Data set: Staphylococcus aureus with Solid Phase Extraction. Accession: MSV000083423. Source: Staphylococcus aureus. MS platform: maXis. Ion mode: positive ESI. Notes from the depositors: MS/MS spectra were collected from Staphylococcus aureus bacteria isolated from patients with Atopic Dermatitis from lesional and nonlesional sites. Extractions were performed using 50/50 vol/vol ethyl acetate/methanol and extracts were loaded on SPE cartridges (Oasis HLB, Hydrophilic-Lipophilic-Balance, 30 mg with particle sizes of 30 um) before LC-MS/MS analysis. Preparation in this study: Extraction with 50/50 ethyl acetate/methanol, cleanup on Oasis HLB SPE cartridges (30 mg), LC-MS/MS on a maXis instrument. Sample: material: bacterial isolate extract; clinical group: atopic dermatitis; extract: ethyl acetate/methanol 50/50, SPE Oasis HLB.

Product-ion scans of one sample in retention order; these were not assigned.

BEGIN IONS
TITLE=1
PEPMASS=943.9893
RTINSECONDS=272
155.0672 118
203.0290 66
235.1249 61
266.7530 30
271.1501 66
358.1815 74
389.1737 76
392.9829 72
517.1198 76
531.0070 61
549.1865 62
566.9716 72
615.3032 55
657.9323 40
659.2515 66
735.4446 69
817.1093 81
882.9003 44
901.1051 52
908.9717 71
943.9983 999
END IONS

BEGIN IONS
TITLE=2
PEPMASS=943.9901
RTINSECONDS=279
189.0891 70
221.0746 114
302.9865 121
356.9568 58
360.0688 90
389.7695 46
390.8038 65
403.7848 19
405.1581 65
425.1969 65
439.2287 46
445.3049 33
523.2306 47
553.2891 63
634.0634 23
655.1487 58
712.3771 82
767.9753 97
770.2579 60
883.2880 68
942.2547 70
943.9888 999
END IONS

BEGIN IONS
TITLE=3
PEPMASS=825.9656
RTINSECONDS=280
225.9253 77
243.8931 132
245.8894 82
248.9156 82
263.9048 162
264.8891 63
265.9019 55
268.0016 101
276.0840 60
279.9309 60
284.8919 122
320.9062 61
354.9052 61
359.9210 83
416.9312 63
422.9306 83
439.2264 82
579.9138 53
582.9368 63
602.9218 58
647.8326 63
664.0189 61
677.9739 77
693.8698 64
693.9398 121
746.9868 53
822.0272 75
825.9642 999
END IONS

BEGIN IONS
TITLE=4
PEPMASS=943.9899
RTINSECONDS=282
163.1530 64
191.1111 57
192.0938 45
203.1854 61
205.1873 73
221.1951 73
259.0884 79
288.2487 59
291.1245 58
325.1397 51
337.1256 59
405.1588 45
423.3673 162
424.3510 55
441.3689 367
442.3791 60
449.2122 49
541.7341 56
565.9875 55
617.3615 65
635.4208 85
636.4039 60
685.0336 52
762.4490 48
763.4872 60
798.4217 65
875.2260 50
943.9965 999
END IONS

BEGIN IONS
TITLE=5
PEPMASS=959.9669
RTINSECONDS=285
213.1119 46
227.0921 94
273.1102 107
279.1409 80
351.1924 44
488.6978 40
565.9733 42
566.9594 90
581.7999 130
827.9776 103
957.3220 44
957.8608 107
957.9821 183
959.9661 999
END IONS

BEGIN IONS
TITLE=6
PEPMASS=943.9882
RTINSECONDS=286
82.9489 57
377.1659 70
408.8736 82
549.8359 20
644.0204 64
723.9736 45
777.2128 24
810.3839 45
811.3644 45
836.4003 24
890.3548 40
922.0113 51
925.2863 45
936.3872 35
944.0016 999
END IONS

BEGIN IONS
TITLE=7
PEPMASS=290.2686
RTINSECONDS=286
165.1147 113
244.7682 52
255.1205 118
272.0228 127
272.0517 115
273.0502 87
290.2685 999
END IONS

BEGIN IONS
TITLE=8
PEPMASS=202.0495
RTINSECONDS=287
82.9480 129
162.0076 151
177.9845 162
202.0508 999
END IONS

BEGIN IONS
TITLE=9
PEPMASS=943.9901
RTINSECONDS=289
104.0320 27
294.2846 25
398.0734 25
439.2197 32
446.9878 38
544.9298 32
632.8807 38
662.2196 51
670.3199 80
713.7395 76
720.2941 73
862.8653 52
943.9962 999
END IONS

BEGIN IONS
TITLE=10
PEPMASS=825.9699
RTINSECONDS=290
158.9886 144
171.0656 85
209.0780 142
228.9069 181
245.8965 160
247.8827 76
248.9090 108
263.9041 78
266.8957 163
281.0025 85
291.8835 117
327.8813 89
329.1526 92
336.0005 105
337.9098 87
357.8975 94
361.0642 103
470.9080 96
471.9318 94
543.9633 82
581.6940 87
581.9504 78
648.2709 82
677.9958 78
693.9537 147
700.3277 103
823.0501 142
825.9606 999
END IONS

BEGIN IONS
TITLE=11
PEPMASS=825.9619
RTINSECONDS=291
227.9250 169
245.8854 213
263.8976 130
264.9016 108
266.8772 102
273.0683 165
295.1140 156
297.0503 137
299.9310 102
337.9001 108
341.9289 108
401.0363 159
413.9490 108
449.9117 105
469.9249 169
470.9140 200
514.8839 111
561.9237 124
583.9422 118
684.7443 105
694.9651 150
712.0144 175
783.0317 102
802.9880 140
805.9658 108
820.2211 108
822.0466 124
825.9542 999
END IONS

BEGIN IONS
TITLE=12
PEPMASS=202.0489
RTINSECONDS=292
115.9794 144
202.0522 999
END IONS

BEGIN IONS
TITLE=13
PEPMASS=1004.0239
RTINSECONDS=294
101.0594 109
249.1222 94
265.1410 73
635.8609 64
638.1454 47
735.2928 62
763.4146 94
943.8432 88
944.0007 999
945.0125 238
END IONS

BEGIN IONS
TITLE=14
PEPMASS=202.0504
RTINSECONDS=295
178.9723 154
195.9854 123
197.9964 175
202.0485 999
END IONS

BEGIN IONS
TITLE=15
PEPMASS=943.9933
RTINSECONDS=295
213.1115 47
262.7988 44
268.8029 85
298.1036 77
449.1294 54
505.1027 41
531.0338 75
549.7511 52
566.9062 52
598.7422 101
640.6150 60
802.1720 28
879.0511 44
883.0422 49
890.8950 80
906.2048 25
930.6255 70
937.7978 31
943.9937 999
END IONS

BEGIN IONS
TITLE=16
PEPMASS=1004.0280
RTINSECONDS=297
199.0961 126
232.9728 60
290.9705 134
305.0065 202
332.1132 121
353.0891 163
354.1760 92
389.8067 52
425.8251 47
454.1948 100
467.8220 152
480.0464 47
506.3177 50
641.0881 76
660.1007 105
663.2617 71
686.9873 126
704.9297 92
729.4281 100
943.8462 115
943.9988 999
944.4143 94
944.9053 97
944.9639 160
961.7890 110
980.0003 115
995.9307 58
1001.4668 94
END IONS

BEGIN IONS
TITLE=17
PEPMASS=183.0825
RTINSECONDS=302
97.9655 608
105.0349 721
159.9712 999
162.0057 287
END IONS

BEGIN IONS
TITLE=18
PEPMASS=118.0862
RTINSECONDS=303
118.0855 999
END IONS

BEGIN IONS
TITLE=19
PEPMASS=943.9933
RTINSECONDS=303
240.8749 68
327.7577 71
453.1946 100
466.9767 65
511.2290 114
560.0961 105
565.9749 165
592.6777 131
637.9772 137
678.2429 60
789.9916 74
795.9535 102
813.2880 151
833.0800 105
869.9023 137
943.9939 999
END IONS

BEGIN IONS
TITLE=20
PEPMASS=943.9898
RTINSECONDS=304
77.0190 34
164.9289 76
323.0559 85
394.8056 32
478.0112 85
507.2366 76
507.8008 32
568.0524 53
580.8753 41
608.4441 32
631.2368 60
681.9661 73
682.1898 55
703.4199 48
902.9810 48
919.0866 85
922.0041 55
943.9967 999
END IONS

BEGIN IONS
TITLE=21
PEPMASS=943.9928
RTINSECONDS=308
173.0828 80
282.9722 155
376.2957 37
392.7467 130
409.2093 97
452.0984 35
481.2237 87
530.3045 31
571.0977 113
577.2294 70
646.8820 91
688.2861 37
797.9806 91
906.1920 51
939.8490 45
943.9896 999
END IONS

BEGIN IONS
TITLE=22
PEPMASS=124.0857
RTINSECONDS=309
90.9519 110
124.0871 999
END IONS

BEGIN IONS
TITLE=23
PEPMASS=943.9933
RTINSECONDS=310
228.1011 55
439.8433 34
463.2059 38
500.7047 32
513.2803 43
537.8006 47
639.2014 45
746.9943 47
827.0954 51
904.0334 39
943.9929 999
END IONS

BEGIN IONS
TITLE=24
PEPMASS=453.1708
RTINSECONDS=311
207.1204 77
248.9221 73
268.2531 66
301.9100 130
313.2173 61
327.8757 130
344.2463 48
451.2816 80
453.1664 999
END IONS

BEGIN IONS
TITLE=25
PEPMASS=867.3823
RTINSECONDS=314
453.1638 999
454.1750 230
455.1741 108
END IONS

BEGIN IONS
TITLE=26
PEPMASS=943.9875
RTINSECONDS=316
100.9162 33
285.8395 61
296.9889 74
299.9320 83
312.3759 33
385.1870 61
442.3930 63
483.2998 78
508.8111 78
543.0918 89
644.0159 48
646.0275 54
646.9642 24
713.8976 68
725.0530 122
831.0187 42
883.4913 89
888.6884 63
941.9553 72
943.9976 999
END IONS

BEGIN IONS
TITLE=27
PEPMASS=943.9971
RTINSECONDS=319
172.9817 225
216.1432 525
216.9410 899
292.0840 450
315.1819 525
336.9075 500
395.9066 225
411.1591 312
551.0727 462
639.0264 525
665.4439 437
873.2460 999
876.6395 225
880.2971 412
911.1392 237
915.7332 574
916.9285 325
END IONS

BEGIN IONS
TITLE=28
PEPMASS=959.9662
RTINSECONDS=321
213.1105 75
229.9253 90
232.9207 77
249.1088 126
255.0742 100
300.8491 75
303.1847 92
335.9131 147
373.2054 120
412.8030 37
447.9359 57
449.9339 92
479.5443 37
516.2022 37
583.1073 67
583.9697 86
589.0361 75
627.5605 37
654.6744 51
805.9684 57
816.9052 47
825.9423 33
898.3484 63
957.9837 171
959.9627 999
END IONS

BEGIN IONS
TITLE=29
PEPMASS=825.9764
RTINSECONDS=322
171.9536 330
228.8999 417
243.8907 434
245.8933 834
245.9234 373
247.8935 512
247.9373 478
259.9302 330
263.9010 443
280.2179 512
299.9278 382
299.9529 278
337.8984 321
350.9419 504
361.0459 434
375.1147 330
386.9605 356
431.9607 226
467.9096 347
469.9091 738
471.9199 269
657.9858 356
693.9379 999
693.9924 504
695.9390 269
707.0315 287
711.9631 391
766.0770 234
END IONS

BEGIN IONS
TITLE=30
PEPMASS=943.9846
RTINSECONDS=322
142.8965 39
189.0452 120
203.8231 23
338.0323 73
370.9049 64
373.8909 37
406.8317 54
599.4115 100
626.3317 87
680.6389 52
727.1378 98
845.1871 39
902.7901 54
941.5983 89
943.9836 999
END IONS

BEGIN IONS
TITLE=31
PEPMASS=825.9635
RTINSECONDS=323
157.1633 59
245.8919 132
245.9819 65
269.9451 56
270.9479 60
277.9263 103
311.9034 77
337.8896 54
343.9051 49
356.8198 66
356.9131 60
357.8987 66
409.1728 70
427.8989 60
429.9044 78
447.8917 69
469.9089 98
475.9537 58
561.9108 49
581.9332 54
582.8948 51
693.9214 66
693.9671 81
695.9268 81
762.8123 52
782.8510 47
822.0290 63
825.9655 999
END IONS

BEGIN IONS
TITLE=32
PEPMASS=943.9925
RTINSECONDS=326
135.0022 159
146.9305 70
243.2116 198
268.9274 179
269.8392 74
354.7902 128
399.3661 74
424.4730 51
430.2052 183
459.0585 148
525.0054 105
632.5915 105
651.0882 155
654.9120 152
675.9751 144
762.0626 175
894.0436 245
905.9834 155
941.0276 136
941.2258 78
943.9923 999
END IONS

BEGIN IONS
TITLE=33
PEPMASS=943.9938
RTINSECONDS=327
249.1305 121
277.8828 94
389.9184 53
390.3015 29
623.4392 43
715.0446 80
796.5175 23
825.9058 55
899.6688 47
943.9953 999
END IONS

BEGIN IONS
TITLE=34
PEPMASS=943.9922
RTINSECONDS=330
216.9350 34
288.8693 52
300.7957 34
312.8759 99
358.1356 55
362.2297 84
752.8254 73
825.9676 34
902.9182 71
943.9945 999
END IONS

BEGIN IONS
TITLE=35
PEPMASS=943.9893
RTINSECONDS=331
196.0768 93
305.0922 157
367.1909 116
455.8350 107
521.1218 105
558.7659 148
592.0530 52
628.0607 110
650.1902 75
674.8324 55
821.4551 52
848.5734 81
881.9322 90
889.0455 203
901.9789 64
908.9601 75
922.0288 174
943.9852 999
END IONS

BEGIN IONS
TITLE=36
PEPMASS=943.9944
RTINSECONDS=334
155.0702 124
325.1210 101
437.2034 116
537.3030 103
540.0781 101
561.2082 45
576.2371 45
757.1299 45
877.0282 58
899.6991 169
905.0004 124
908.4995 98
929.5518 61
943.9965 999
END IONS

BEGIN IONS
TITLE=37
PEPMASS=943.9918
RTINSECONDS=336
262.0500 107
386.8447 76
394.8285 76
460.8549 68
481.2396 82
545.0429 51
581.0447 89
609.2141 54
728.9980 45
774.4957 37
871.7563 70
943.9959 999
END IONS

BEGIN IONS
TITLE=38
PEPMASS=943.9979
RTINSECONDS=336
283.9114 84
363.1490 101
390.8203 77
407.9587 67
463.0515 94
488.4208 87
757.2086 111
801.0062 64
818.9808 131
819.8179 54
881.8531 30
913.6954 129
914.8309 67
943.9882 999
END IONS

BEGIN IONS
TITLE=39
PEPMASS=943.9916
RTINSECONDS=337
326.8230 115
406.7819 63
567.9550 26
622.2431 57
643.9872 63
648.4493 68
661.1413 87
694.8056 39
795.9944 42
810.9846 46
824.9914 107
862.8737 74
904.9822 44
909.2566 89
921.4540 33
943.9949 999
END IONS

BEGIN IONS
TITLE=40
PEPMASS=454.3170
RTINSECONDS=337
97.8607 51
142.1232 264
156.1389 130
177.1252 83
239.0299 125
256.8270 72
354.2095 173
413.2514 112
447.2287 88
454.3197 999
END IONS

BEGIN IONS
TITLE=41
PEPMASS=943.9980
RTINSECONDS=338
185.1697 56
509.1337 145
663.4390 80
748.8534 69
790.0251 130
827.1244 69
886.3367 58
943.9881 999
END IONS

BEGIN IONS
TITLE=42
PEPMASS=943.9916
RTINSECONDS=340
232.0700 115
323.8745 65
333.2109 120
435.1711 30
454.2078 110
520.1623 80
523.3127 122
716.6786 97
791.7073 45
836.0151 85
882.0412 45
922.5364 32
937.1893 40
939.9512 40
943.9927 999
END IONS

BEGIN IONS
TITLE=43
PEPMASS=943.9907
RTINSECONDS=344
107.9687 134
209.8862 60
211.1485 187
340.2594 90
388.8698 114
424.4888 114
462.9891 127
604.4671 63
622.0428 110
652.1107 177
657.1295 87
669.0944 144
697.3107 124
823.0136 117
887.2136 124
907.0163 57
943.9969 999
END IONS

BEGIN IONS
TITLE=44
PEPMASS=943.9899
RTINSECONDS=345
154.0176 65
294.1242 51
366.9277 65
447.1069 93
480.9893 148
514.9113 102
572.7096 53
643.9736 110
659.2173 43
770.0472 55
770.8631 49
792.0048 65
817.6158 106
879.6567 79
923.0807 37
943.9999 999
END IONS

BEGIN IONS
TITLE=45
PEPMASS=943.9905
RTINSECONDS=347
133.9657 96
245.0489 69
286.0029 54
287.1905 74
359.2486 96
466.6857 38
526.9670 45
562.1907 43
590.9648 107
635.0425 87
643.3873 70
677.5663 85
702.9482 103
763.2843 69
904.8970 63
907.0056 43
941.0730 58
943.9858 999
END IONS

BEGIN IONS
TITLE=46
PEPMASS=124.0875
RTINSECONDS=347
116.9712 135
124.0868 999
END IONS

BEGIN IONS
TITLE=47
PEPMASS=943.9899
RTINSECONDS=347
344.4014 40
365.0005 53
380.0313 93
401.3107 90
403.8411 66
575.9916 37
602.6198 57
901.0535 73
925.0881 150
943.9860 999
END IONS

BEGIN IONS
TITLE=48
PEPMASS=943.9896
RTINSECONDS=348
364.7651 102
383.0762 89
501.1361 105
585.3250 153
605.4268 143
624.2017 87
636.9767 82
703.0052 72
708.9210 74
752.8351 54
900.9869 97
924.1220 31
943.9965 999
END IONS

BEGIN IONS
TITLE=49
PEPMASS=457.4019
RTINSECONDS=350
117.0748 120
152.1066 171
176.1489 178
259.1624 120
275.7556 118
281.0172 40
282.8459 151
286.0015 108
329.2382 73
357.1401 125
364.0691 120
369.0027 115
380.3082 108
399.2502 123
399.3272 181
457.3979 999
END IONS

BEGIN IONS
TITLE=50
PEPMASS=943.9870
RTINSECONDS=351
118.0739 261
148.0890 261
354.0009 275
493.0341 970
571.9971 261
654.3401 232
763.0377 999
769.8698 318
847.9688 593
903.9623 492
END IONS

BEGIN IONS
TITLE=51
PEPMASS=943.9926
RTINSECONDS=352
368.1405 35
425.1956 66
789.9371 33
874.1879 58
926.3334 68
942.2647 60
943.9983 999
END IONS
